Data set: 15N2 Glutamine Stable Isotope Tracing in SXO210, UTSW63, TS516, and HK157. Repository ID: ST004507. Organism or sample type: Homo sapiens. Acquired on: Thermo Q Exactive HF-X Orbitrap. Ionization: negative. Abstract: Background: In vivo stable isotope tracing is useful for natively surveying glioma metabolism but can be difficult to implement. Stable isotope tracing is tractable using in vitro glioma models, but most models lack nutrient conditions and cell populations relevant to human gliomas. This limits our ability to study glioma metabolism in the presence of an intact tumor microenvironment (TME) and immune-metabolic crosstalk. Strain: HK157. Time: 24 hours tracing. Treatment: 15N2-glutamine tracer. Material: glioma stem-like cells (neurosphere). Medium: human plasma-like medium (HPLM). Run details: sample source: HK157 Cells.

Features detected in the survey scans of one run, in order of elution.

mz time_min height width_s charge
98.949 10.81 3.8e4 46 -
124.007 10.81 3.8e4 32 -
208.934 10.82 5.7e5 69 -
116.928 10.84 6.6e5 6 -
484.954 10.84 1.1e5 13 -
505.940 10.84 9.3e4 11 -
504.943 10.84 8.5e4 14 -
403.992 10.84 7.8e4 15 -
402.995 10.84 6.9e4 14 -
526.925 10.84 4.6e4 12 -
564.952 10.84 4.5e4 12 -
542.899 10.84 4.0e4 13 -
236.105 10.84 3.9e4 97 -
418.901 10.84 3.8e4 49 -
543.896 10.84 3.8e4 8 -
126.019 10.84 3.7e4 61 -
482.961 10.86 3.2e5 14 -
483.958 10.86 3.2e5 14 -
521.914 10.86 3.9e4 12 -
565.949 10.86 3.8e4 16 -
210.931 10.88 2.2e5 74 -
384.893 10.88 5.4e4 84 -
520.917 10.88 4.7e4 13 -
527.922 10.88 3.9e4 13 -
288.909 10.90 6.1e4 28 -
161.045 10.90 5.0e4 43 -
290.967 10.90 4.1e4 11 -
311.914 10.90 3.8e4 27 -
172.953 10.90 3.7e4 86 -
281.972 10.92 3.7e4 16 -
76.970 10.94 1.5e5 43 -
242.052 10.94 6.1e4 45 -
384.987 10.94 5.6e4 9 -
140.986 10.94 4.6e4 20 -
172.916 10.96 3.8e4 23 -
124.999 10.98 4.3e5 8 -
292.891 10.98 8.8e4 70 -
482.974 11.00 5.2e4 14 -
481.977 11.00 4.7e4 18 -
318.921 11.02 7.9e4 135 -
278.929 11.02 7.3e4 125 -
384.833 11.02 7.0e4 20 -
74.033 11.02 4.6e4 39 -
138.985 11.02 4.4e4 13 -
190.970 11.02 4.2e4 11 -
189.040 11.02 4.0e4 9 -
154.965 11.04 3.9e5 8 -
111.009 11.04 2.2e5 14 -
294.993 11.04 6.6e4 11 -
191.068 11.06 3.8e4 11 -
156.991 11.08 7.0e5 23 -
173.009 11.08 1.7e5 9 -
85.029 11.08 9.6e4 16 -
216.036 11.08 5.9e4 65 -
139.999 11.08 5.0e4 18 -
456.857 11.08 4.2e4 53 -
129.019 11.10 1.1e5 15 -
262.955 11.16 2.5e5 208 -
119.059 11.16 5.2e4 86 -
422.087 11.18 5.7e4 13 -
338.988 11.18 4.9e4 16 -
96.977 11.18 4.6e4 29 -
176.983 11.18 4.0e4 72 -
156.991 11.20 6.8e5 7 1
318.848 11.20 1.7e5 11 -
158.893 11.20 1.3e5 11 -
314.847 11.20 8.2e4 11 -
175.024 11.20 6.7e4 7 -
320.850 11.20 6.4e4 11 -
241.870 11.20 4.9e4 14 -
242.867 11.20 4.2e4 9 -
270.935 11.20 3.7e4 43 -
304.078 11.20 3.6e4 6 -
162.893 11.22 4.0e5 11 -
160.892 11.22 2.6e5 9 -
159.894 11.22 2.5e5 11 -
156.894 11.22 2.2e5 11 -
316.847 11.22 1.4e5 9 -
315.848 11.22 1.2e5 9 -
312.849 11.22 1.2e5 9 -
317.848 11.22 8.3e4 8 -
239.871 11.24 6.3e5 11 -
236.870 11.24 5.1e5 11 -
242.872 11.24 5.1e5 11 -
164.895 11.24 1.5e5 12 -
235.871 11.24 4.3e4 8 -
161.894 11.25 1.3e5 11 -
286.973 11.27 8.1e4 105 -
117.055 11.27 4.0e4 53 -
119.037 11.27 4.0e4 22 -
136.015 11.31 7.6e5 7 -
179.014 11.31 6.9e5 48 -
239.059 11.31 3.7e4 40 -
105.019 11.33 4.8e4 94 -
171.066 11.33 4.0e4 143 -
169.031 11.35 9.9e4 20 -
124.999 11.37 4.6e5 5 -
384.960 11.39 6.5e4 8 -
278.986 11.39 4.2e4 142 -
96.977 11.41 5.2e4 11 -
